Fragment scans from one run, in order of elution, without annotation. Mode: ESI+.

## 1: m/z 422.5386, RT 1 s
415.978;116
331.953;112
167.024;326
149.013;1000
131.001;877
112.991;143
98.973;122

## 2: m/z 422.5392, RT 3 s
393.972;148
373.964;145
180.992;145
167.022;484
153.003;133
149.011;1000
131.003;997
112.990;228

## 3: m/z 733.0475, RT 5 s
644.013;583
641.004;59
623.036;176
622.029;1000
386.022;108
377.020;357
167.024;149
149.010;287
131.001;258
115.035;78

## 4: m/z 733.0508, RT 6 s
644.013;725
623.023;102
622.027;1000
602.020;96
386.023;100
377.018;429
167.023;171
149.012;332
130.999;267
115.037;77

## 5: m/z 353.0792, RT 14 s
245.049;93
235.064;149
203.052;343
193.055;55
176.062;84
175.058;1000
173.040;44
157.029;44
143.020;54

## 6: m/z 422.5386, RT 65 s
221.038;278
209.981;265
167.024;994
149.014;997
131.002;1000
98.976;291

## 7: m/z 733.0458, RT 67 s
644.008;904
623.018;134
622.030;1000
602.029;129
377.018;498
167.023;216
149.012;333
131.001;304
115.037;191

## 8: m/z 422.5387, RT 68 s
393.977;191
351.950;170
167.022;240
149.011;1000
139.036;211
131.002;649

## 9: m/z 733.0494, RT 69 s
644.987;89
644.014;842
623.022;106
622.026;1000
602.021;137
377.018;543
167.023;191
149.012;355
131.001;531
115.034;177

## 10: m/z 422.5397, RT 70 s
277.061;234
167.022;345
149.013;715
131.001;1000
112.989;168

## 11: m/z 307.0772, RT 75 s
195.064;105
187.030;56
177.056;93
177.006;60
163.036;142
149.011;102
140.039;77
139.039;1000
131.045;47
131.004;53

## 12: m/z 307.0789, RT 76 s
223.058;77
205.043;101
195.064;79
181.049;61
177.055;130
163.041;120
149.009;154
140.043;90
139.039;1000
135.045;57

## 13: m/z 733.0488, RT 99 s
644.010;932
623.039;73
622.029;1000
602.018;101
377.019;355
167.021;192
149.011;494
131.001;431
115.035;130

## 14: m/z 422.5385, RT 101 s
415.977;153
277.060;921
239.042;169
221.035;853
203.023;508
185.009;194
167.022;308
149.010;718
131.001;1000

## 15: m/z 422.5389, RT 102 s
393.972;172
289.942;138
277.059;199
239.044;135
221.035;157
203.024;263
167.023;451
149.012;1000
131.001;664
98.977;211

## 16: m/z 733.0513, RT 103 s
644.008;862
623.033;135
622.029;1000
602.018;113
386.022;103
377.017;419
167.023;167
149.011;429
131.001;171
115.036;90

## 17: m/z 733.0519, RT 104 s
698.006;56
644.011;613
623.029;210
622.029;1000
602.023;111
386.021;65
377.018;380
167.021;258
149.011;496
131.002;245

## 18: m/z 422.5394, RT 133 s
413.973;198
221.035;208
195.088;460
167.023;618
149.013;971
131.002;1000
98.974;189

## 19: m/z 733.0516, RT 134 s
644.011;483
623.035;154
622.029;1000
602.027;102
386.020;142
377.019;343
167.021;150
149.012;455
131.003;193

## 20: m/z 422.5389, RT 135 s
167.026;202
149.012;1000
131.002;606
112.991;139
98.976;132

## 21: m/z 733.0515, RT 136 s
644.012;404
623.038;129
622.028;1000
602.019;123
386.025;136
377.018;479
167.021;176
151.011;76
149.013;214
131.002;453

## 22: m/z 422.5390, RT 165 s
413.970;178
167.023;427
149.012;1000
131.001;953
118.999;132
112.990;223

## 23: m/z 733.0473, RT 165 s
644.009;543
623.030;186
622.029;1000
602.020;115
386.017;106
377.015;506
167.023;135
149.010;337
131.001;188
115.037;101

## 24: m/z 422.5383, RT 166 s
393.974;162
233.035;250
167.023;661
149.011;1000
131.001;920
112.990;248
98.976;330

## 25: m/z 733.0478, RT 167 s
645.009;102
644.011;705
624.038;60
623.018;108
622.030;1000
377.015;375
167.022;142
149.013;234
131.003;257
115.037;60

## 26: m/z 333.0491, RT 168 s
191.043;31
151.007;40
150.067;102
149.059;1000
149.008;61
131.002;38
105.035;274

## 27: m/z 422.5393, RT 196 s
413.980;144
167.023;516
149.011;1000
139.041;155
131.000;591
112.992;176

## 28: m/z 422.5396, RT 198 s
393.966;205
317.994;142
289.070;147
167.026;177
149.012;1000
139.040;267
131.001;815
112.989;147

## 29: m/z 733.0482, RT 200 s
645.014;124
644.008;706
623.033;139
622.030;1000
602.020;126
377.016;534
167.020;139
149.012;324
131.002;247
115.036;125

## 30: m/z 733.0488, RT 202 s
644.010;500
623.036;166
622.027;1000
602.024;115
377.018;323
289.068;109
167.022;156
149.013;373
131.001;274
115.034;106

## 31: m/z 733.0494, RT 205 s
644.010;811
623.032;177
622.028;1000
377.016;694
287.053;186
275.055;198
149.012;511
139.039;428
131.000;490
115.037;157

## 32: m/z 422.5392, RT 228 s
413.979;117
393.978;130
289.937;140
180.991;112
167.020;372
149.011;1000
139.033;107
131.001;845

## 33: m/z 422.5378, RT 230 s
415.968;200
393.969;145
180.988;127
167.023;461
153.021;115
149.012;1000
131.000;774
116.986;122
112.992;173
98.976;115

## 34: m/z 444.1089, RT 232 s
317.062;82
287.056;595
237.030;124
219.018;106
153.019;307
151.039;207
140.043;65
139.040;517
124.048;102
123.044;1000

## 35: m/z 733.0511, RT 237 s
644.013;588
623.029;277
622.026;1000
602.018;115
386.019;135
377.017;480
167.021;203
153.013;135
149.012;533
131.000;236

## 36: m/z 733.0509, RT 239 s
645.029;97
644.011;540
622.029;1000
602.023;144
386.025;100
377.015;406
167.022;177
149.013;259
131.000;260
115.034;94

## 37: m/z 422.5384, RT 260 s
393.969;190
331.950;98
221.035;130
203.025;89
167.023;562
149.012;855
131.001;1000
112.991;218
98.978;140
58.964;104

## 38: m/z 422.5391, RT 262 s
415.972;220
413.988;128
393.972;122
333.063;490
167.019;383
149.012;1000
134.991;159
131.000;783

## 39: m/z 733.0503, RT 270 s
645.015;122
644.011;751
623.033;152
622.031;1000
602.018;151
386.027;122
377.020;502
167.022;125
149.010;205
131.002;174

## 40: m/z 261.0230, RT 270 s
223.045;50
202.999;55
185.036;88
184.991;190
167.023;680
166.981;57
150.014;55
149.012;1000
131.002;824
112.992;91

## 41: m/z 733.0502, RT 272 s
645.021;97
644.010;660
623.035;89
622.027;1000
602.021;220
377.018;483
167.022;247
149.011;319
131.001;336
115.037;125

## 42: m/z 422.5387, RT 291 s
373.963;96
297.991;115
287.949;117
167.022;537
150.015;139
149.012;1000
131.001;723
116.985;136
98.976;105
58.963;137

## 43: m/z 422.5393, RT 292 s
415.970;110
317.997;90
298.984;81
223.047;81
167.023;428
149.013;876
131.002;1000
119.002;75
112.990;152
98.973;128

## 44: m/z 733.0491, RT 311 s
645.009;84
644.011;1000
623.027;155
622.027;750
602.029;116
386.016;94
377.018;372
149.012;252
131.005;151

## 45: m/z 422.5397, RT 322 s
413.974;144
393.964;157
351.948;157
329.962;142
289.945;154
167.023;511
149.012;1000
131.002;844
112.993;156
98.976;124

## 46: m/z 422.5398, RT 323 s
415.978;97
393.971;100
287.944;94
169.017;89
167.023;293
149.011;1000
131.000;965
119.001;100
112.990;157
56.968;93

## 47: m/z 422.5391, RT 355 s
413.974;151
393.972;124
180.988;118
167.023;560
149.012;1000
131.002;756
112.992;168
98.974;127
58.964;104

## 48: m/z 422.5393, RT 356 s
413.975;89
393.974;98
331.957;97
180.986;80
167.024;357
149.012;1000
134.998;96
131.003;757

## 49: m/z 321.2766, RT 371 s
321.276;156
210.157;122
209.151;1000
149.014;31
139.074;59
127.067;38

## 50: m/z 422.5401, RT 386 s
413.985;125
331.954;124
311.947;91
167.022;393
149.012;780
137.014;135
131.003;1000
116.985;97
112.992;150

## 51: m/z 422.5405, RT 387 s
415.971;107
393.972;146
269.942;79
167.022;361
149.012;1000
131.002;733
116.986;81
112.991;129
100.991;101
98.976;99

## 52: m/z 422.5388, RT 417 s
413.979;172
393.974;124
297.990;127
167.022;385
149.013;932
131.000;1000
112.989;136
100.991;103
98.974;133
58.963;126

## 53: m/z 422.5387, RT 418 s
415.973;98
413.984;107
393.971;133
331.945;86
180.991;98
167.022;325
149.012;1000
131.002;941
119.001;100
112.992;112

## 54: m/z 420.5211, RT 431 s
415.972;139
167.025;555
150.013;112
149.012;1000
131.002;737
98.977;223

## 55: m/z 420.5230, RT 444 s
393.973;95
167.023;386
149.012;1000
131.001;837
119.001;104
112.991;109
98.976;161

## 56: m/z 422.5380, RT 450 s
415.974;110
377.021;134
180.995;95
167.022;266
149.012;1000
131.001;985
119.001;92
112.987;112
98.975;143

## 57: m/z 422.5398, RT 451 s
393.973;93
377.019;138
351.959;128
180.994;114
167.022;578
149.011;1000
131.002;758
112.992;116
100.991;155
98.976;93

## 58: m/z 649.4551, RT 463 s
649.450;1000
339.114;25
338.108;130
337.104;855

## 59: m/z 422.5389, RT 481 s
393.965;124
167.023;385
149.011;1000
131.002;798
112.991;223

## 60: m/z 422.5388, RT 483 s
415.978;168
331.940;181
167.025;488
149.008;644
131.001;1000
112.990;183

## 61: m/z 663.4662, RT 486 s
663.465;1000
622.031;104

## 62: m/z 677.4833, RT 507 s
677.484;1000
366.138;47
365.137;421
337.104;176

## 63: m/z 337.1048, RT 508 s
337.105;406
225.132;167
224.128;1000
195.087;62
194.080;34
152.104;56
149.010;25
130.999;28

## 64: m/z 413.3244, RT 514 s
413.325;1000
411.472;49
410.469;128

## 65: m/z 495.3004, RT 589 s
495.299;1000
270.319;37

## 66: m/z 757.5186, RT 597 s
757.520;530
755.463;41
337.100;37
185.072;30
184.073;1000

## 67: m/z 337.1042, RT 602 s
337.104;1000
228.884;64
88.077;141
69.071;57

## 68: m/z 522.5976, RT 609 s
522.598;1000
270.318;31

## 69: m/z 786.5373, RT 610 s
786.539;382
784.576;17
606.554;17
605.552;36
603.531;23
389.254;16
365.149;26
337.104;15
185.075;53
184.073;1000

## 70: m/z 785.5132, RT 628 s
785.513;1000
763.507;39
763.016;39
337.098;45
284.814;39
203.054;54
190.905;56
184.073;738

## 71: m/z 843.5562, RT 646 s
843.556;1000
649.408;73
592.381;35
591.376;47
533.326;38
475.289;71
417.246;52
337.105;94
200.120;48
87.042;47

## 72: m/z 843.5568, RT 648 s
843.559;1000
823.542;45
707.453;54
649.397;62
591.375;42
533.316;54
493.429;45
417.244;65
337.105;104
87.042;44

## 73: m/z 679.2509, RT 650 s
677.453;54
677.399;68
366.142;198
365.138;1000
338.109;111
337.105;540

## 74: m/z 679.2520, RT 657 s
677.425;71
366.136;159
365.138;1000
338.108;38
337.105;400

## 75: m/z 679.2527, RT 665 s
677.465;77
677.403;71
366.142;265
365.137;1000
338.110;153
337.105;543
284.814;56
203.059;46

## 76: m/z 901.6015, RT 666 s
901.597;1000
823.537;37
765.509;31
708.462;35
707.450;30
649.407;35
591.368;31
533.327;65
475.288;51
157.123;37

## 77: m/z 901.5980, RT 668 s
901.598;1000
899.619;63
899.110;27
881.579;27
765.487;34
707.458;31
649.410;44
533.329;39
475.288;31
337.104;30

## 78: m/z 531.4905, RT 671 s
531.486;1000
426.791;41
336.802;49
203.051;103

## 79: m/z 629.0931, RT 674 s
629.094;1000
554.377;35
505.338;44
118.094;37

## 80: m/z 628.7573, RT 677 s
628.755;1000
612.743;108
417.251;58
365.228;62
337.104;79

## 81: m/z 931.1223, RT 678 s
931.119;1000
823.539;33
765.498;36
707.453;29
649.413;37
592.372;30
533.325;25
475.292;26
417.249;40
200.121;28

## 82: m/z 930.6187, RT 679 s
930.618;1000
928.650;40
928.127;41
908.105;30
765.495;43
707.454;58
649.414;46
533.326;47
417.249;30
337.107;31

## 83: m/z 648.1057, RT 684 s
648.104;553
525.350;52
338.109;132
337.105;1000
313.202;32
117.090;46

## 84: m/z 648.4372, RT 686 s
648.440;704
621.407;26
505.335;23
481.306;29
467.309;37
409.269;29
338.112;158
337.106;1000

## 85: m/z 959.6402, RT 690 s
959.636;1000
957.680;48
957.164;48
939.620;43
881.578;41
823.531;44
765.498;50
533.327;78
475.290;54
99.082;47

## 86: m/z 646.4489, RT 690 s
563.366;60
533.334;78
475.298;65
448.301;69
438.289;69
337.106;1000

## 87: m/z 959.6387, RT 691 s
959.639;1000
957.646;36
957.152;47
823.548;57
707.457;45
649.420;34
591.372;54
533.334;59
475.292;56
157.123;48

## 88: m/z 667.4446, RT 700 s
667.445;1000
664.962;37
651.771;70
510.560;32
481.310;33
475.290;38
467.808;32
438.287;37
226.953;42
135.004;34

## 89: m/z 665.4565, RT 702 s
663.454;455
652.102;550
651.769;687
591.365;490
533.336;520
505.338;636
475.287;500
452.783;460
423.766;510
135.002;1000

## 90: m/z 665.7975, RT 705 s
651.768;898
622.030;929
525.357;796
481.306;1000
389.252;939
337.102;837

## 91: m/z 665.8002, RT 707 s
663.460;671
552.333;829
551.333;954
496.279;665
495.262;1000
438.785;506
409.271;546
394.237;513
136.065;651
87.045;665

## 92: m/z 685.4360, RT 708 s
685.437;1000

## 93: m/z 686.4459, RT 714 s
686.450;1000
684.434;32
671.455;29
671.110;85
533.325;46
481.323;27
417.243;56
359.204;27
337.112;41
203.053;33

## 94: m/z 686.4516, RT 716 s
686.452;1000
671.124;39
670.780;74
481.314;44
423.257;25
394.251;39
337.105;28
258.168;28
179.031;26

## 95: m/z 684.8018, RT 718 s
671.446;384
671.122;517
670.780;1000
559.505;434
417.250;581
367.143;522
366.139;522
229.145;379
132.988;547

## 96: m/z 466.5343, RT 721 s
466.535;1000
464.516;71
135.004;102

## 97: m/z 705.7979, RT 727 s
705.804;1000
691.151;58
690.470;58
690.125;73
366.139;88
365.135;343
226.954;77
203.054;64

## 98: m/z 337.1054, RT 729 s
337.105;1000
335.219;35
203.054;71
135.003;139

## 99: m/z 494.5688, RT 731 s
494.567;1000
158.965;46
90.978;37

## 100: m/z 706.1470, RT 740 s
706.147;1000
467.813;63
365.138;296
365.107;83
337.104;96
203.053;86
158.965;76
135.008;77

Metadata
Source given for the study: food metagenome
Acquired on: maXis
Material: Brew Dr. kombucha Happiness flavor
Method: dilution 1x
Project: GFOP - subsets - Qemistree
